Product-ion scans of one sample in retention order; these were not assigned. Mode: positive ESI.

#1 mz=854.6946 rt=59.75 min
184.0170 999
184.8986 48
655.6208 74
692.6976 79
713.6767 704
794.6401 75
795.6116 104
796.6453 88
854.6942 78

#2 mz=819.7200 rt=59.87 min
184.0250 999
185.0104 245
186.0014 84
801.7222 124

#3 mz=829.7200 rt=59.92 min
184.0267 999
184.9948 51
688.6440 227
811.7346 211

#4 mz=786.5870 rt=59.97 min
183.9916 702
339.2293 90
364.2107 54
392.2282 999
392.8294 46
395.3020 339
420.2845 165
448.2998 520
474.3493 81
768.5996 246

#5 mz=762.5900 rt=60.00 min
184.0165 999
185.0281 236
185.9870 104
577.5218 314
621.6729 41

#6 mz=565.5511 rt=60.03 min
113.0569 81
123.0639 45
127.0774 129
141.1474 130
155.0760 181
169.1333 253
183.1042 226
197.1438 176
211.1341 86
239.1351 170
253.2025 473
257.2289 54
281.2317 63
291.2507 305
297.2227 335
309.2305 999
547.4798 40
565.5541 296

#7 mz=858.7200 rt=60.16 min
184.0096 999
185.0035 212
186.0283 45
282.9847 85
474.3432 78
673.5990 64
696.7545 70
717.6873 283
799.6094 43
815.6081 135
816.6046 47
840.7801 123

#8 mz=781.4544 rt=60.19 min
339.9561 135
389.3489 376
407.3629 999
656.6778 50
657.6302 43
763.3130 47
764.3804 293

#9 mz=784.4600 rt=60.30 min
184.0266 630
340.0223 50
341.9664 111
389.3614 97
390.3983 406
391.4003 75
392.3318 170
407.3912 241
408.4114 999
409.3913 264
410.4262 246
446.3223 81
601.6000 50
643.6407 72
724.5178 340
725.6052 290
766.7698 122
767.4453 301

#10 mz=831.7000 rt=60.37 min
183.9957 999
184.9657 134
669.6722 82
690.6508 211
705.5099 42
813.6741 53

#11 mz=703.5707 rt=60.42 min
183.9772 999
364.2007 126
365.2151 115
685.5463 186

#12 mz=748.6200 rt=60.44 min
184.0142 999
184.9574 90
364.2155 519
385.2610 193
390.2883 40
607.5681 181
730.5150 111

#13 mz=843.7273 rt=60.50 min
183.9931 999
184.9585 74
459.2004 80
505.2045 166
658.6558 57
702.6537 58
784.5325 53
785.5693 70
825.6447 266

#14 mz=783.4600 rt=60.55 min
184.0151 98
339.9843 150
340.9947 79
341.9681 119
389.4108 359
390.4036 200
391.4016 300
407.3975 999
408.4171 563
409.4108 828
599.5154 44
723.5003 356
724.5328 186
766.2786 628

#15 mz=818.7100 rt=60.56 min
183.9970 999
184.9810 119
799.6983 40
800.6992 102

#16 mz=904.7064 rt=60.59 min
184.0266 999
358.4101 48
594.4705 86
605.6854 61
763.7411 180
768.6736 77
845.6609 174
887.8427 63

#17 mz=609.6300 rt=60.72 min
268.2730 192
269.2582 149
286.2876 45
287.2815 42
591.6547 999

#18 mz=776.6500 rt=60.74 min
184.0183 999
185.0196 45
385.2520 134
390.2613 101
392.2636 350
577.5209 69
591.5583 189
635.5916 72
758.5475 84

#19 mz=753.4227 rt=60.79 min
339.9727 172
361.2926 485
362.2505 195
364.3076 97
365.2328 86
379.3422 999
389.3459 45
390.2837 63
392.2762 696
393.2507 628
612.5408 187
697.5744 49
710.6109 58
735.5254 321
736.3776 385

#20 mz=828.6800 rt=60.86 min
184.0043 999
629.5699 169
666.6965 683
687.6307 428
769.4871 51
810.6270 80

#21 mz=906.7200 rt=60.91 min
183.9678 999
184.9812 65
605.5867 55
620.5181 43
646.5015 52
723.6448 46
765.6329 83
847.6072 49
889.6113 40
906.7095 237

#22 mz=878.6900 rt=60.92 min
184.0243 134
819.6479 999
820.6464 44

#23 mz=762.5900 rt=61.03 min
184.0054 999
184.9986 244
186.0167 103
577.5354 307
621.5950 243

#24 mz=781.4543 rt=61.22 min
340.0447 120
389.3919 388
407.3904 999
656.7037 68
721.5204 51
722.5027 45
763.7684 57
764.4138 266

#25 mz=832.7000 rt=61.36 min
184.0079 999
185.0022 218
186.0113 46
689.6947 43
690.6823 80
691.6712 619

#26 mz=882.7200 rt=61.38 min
183.9942 576
185.0498 88
186.0713 24
283.0382 32
551.4969 63
591.5560 40
622.5026 100
623.6230 32
741.7377 82
795.4255 25
823.7253 59
864.7587 43
882.7093 999

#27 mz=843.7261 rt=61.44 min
184.0011 999
505.2395 74
680.7640 60
681.6942 358
719.6375 64
825.6907 301

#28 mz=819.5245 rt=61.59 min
184.0224 958
184.9903 183
321.9614 108
445.4614 507
463.4559 999
634.6153 64
673.6893 63
695.6407 86
759.5485 62
760.6232 44
800.7144 97
801.7606 95
802.5409 127

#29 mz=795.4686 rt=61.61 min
183.9636 880
184.9111 80
264.1943 130
339.9113 154
403.3654 426
421.3860 999
457.2320 40
459.2152 49
614.5990 192
615.5900 125
632.6206 65
648.6176 73
654.5179 259
670.5983 110
671.6365 48
735.5077 234
736.5311 141
777.7691 77
778.4536 189

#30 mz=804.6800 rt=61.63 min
183.9977 999
184.9161 46
605.5425 395
619.5453 42
663.6175 185
745.4711 79

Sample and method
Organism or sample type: Homo sapiens
Mass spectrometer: LTQ Orbitrap Velos
Preparation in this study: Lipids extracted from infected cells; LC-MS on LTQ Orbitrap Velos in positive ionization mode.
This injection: material: cells; dose: MOI 5; treatment: icSARS-CoV delta ORF6 mutant infection; time: 72 h post-infection; method: lipidomics, positive ionization, LTQ Orbitrap Velos; strain: 2B4
Dataset: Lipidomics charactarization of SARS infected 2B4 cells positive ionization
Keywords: proteomics
